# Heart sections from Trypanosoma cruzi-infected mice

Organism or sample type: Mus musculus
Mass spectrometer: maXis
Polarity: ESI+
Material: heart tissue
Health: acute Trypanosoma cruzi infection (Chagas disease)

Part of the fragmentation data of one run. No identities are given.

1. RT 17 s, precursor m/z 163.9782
```
85.0273:781
86.0326:999
86.0899:52
102.0916:479
103.0408:781
103.0917:129
104.0413:725
104.0950:157
105.0443:161
162.1069:173
```

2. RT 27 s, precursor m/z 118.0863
```
76.0377:102
90.0901:87
100.1098:236
105.0443:99
118.0878:999
```

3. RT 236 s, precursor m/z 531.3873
```
77.0424:67
89.0619:68
95.0874:67
98.9831:57
113.0971:63
119.0839:66
146.1005:63
147.1225:57
151.0822:54
181.0966:57
349.1823:58
356.2884:63
465.9312:54
531.3877:999
```

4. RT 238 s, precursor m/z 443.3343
```
81.0702:136
83.0842:68
114.0668:68
123.0527:74
131.0022:90
132.0788:149
166.0108:72
187.1523:81
210.0232:75
214.0149:70
240.0222:75
243.0182:75
274.1840:92
443.3355:999
```

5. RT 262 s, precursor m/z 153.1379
```
94.0656:77
95.0596:84
144.9708:97
153.1402:999
```

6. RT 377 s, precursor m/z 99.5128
```
74.9383:132
78.9997:280
97.0099:999
98.0069:166
```

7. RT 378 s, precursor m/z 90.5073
```
76.9969:734
78.9971:999
88.0040:979
```

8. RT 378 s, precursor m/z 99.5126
```
74.9373:269
78.9975:183
79.9964:52
88.0028:197
89.0109:65
92.9491:67
94.9431:75
96.0096:60
97.0102:999
97.9892:59
98.0091:251
```

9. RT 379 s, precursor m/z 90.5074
```
74.9369:999
85.5018:859
87.0034:315
88.0020:631
```

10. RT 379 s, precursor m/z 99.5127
```
76.9332:39
79.9990:95
87.9749:95
88.0044:782
88.9864:114
89.0033:78
90.9478:122
92.9487:165
93.9624:54
94.9425:56
95.0061:85
96.0089:80
97.0096:999
98.0054:76
```

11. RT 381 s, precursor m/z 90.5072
```
75.4963:763
85.5025:655
87.0047:719
88.0037:999
88.5026:451
```

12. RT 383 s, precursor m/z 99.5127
```
78.9997:124
84.0028:93
87.0057:301
88.0064:591
90.9463:220
94.9456:70
96.0155:129
97.0104:999
98.0064:448
```

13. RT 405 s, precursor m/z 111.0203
```
75.0136:129
78.0004:126
86.9427:137
87.0049:999
88.0050:142
89.0026:175
90.9460:119
96.0093:523
97.0106:164
97.9740:121
98.0067:142
99.9465:427
106.0149:288
108.9592:142
```

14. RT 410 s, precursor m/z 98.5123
```
87.0039:999
87.0715:110
90.9469:307
96.0103:338
97.0044:220
```
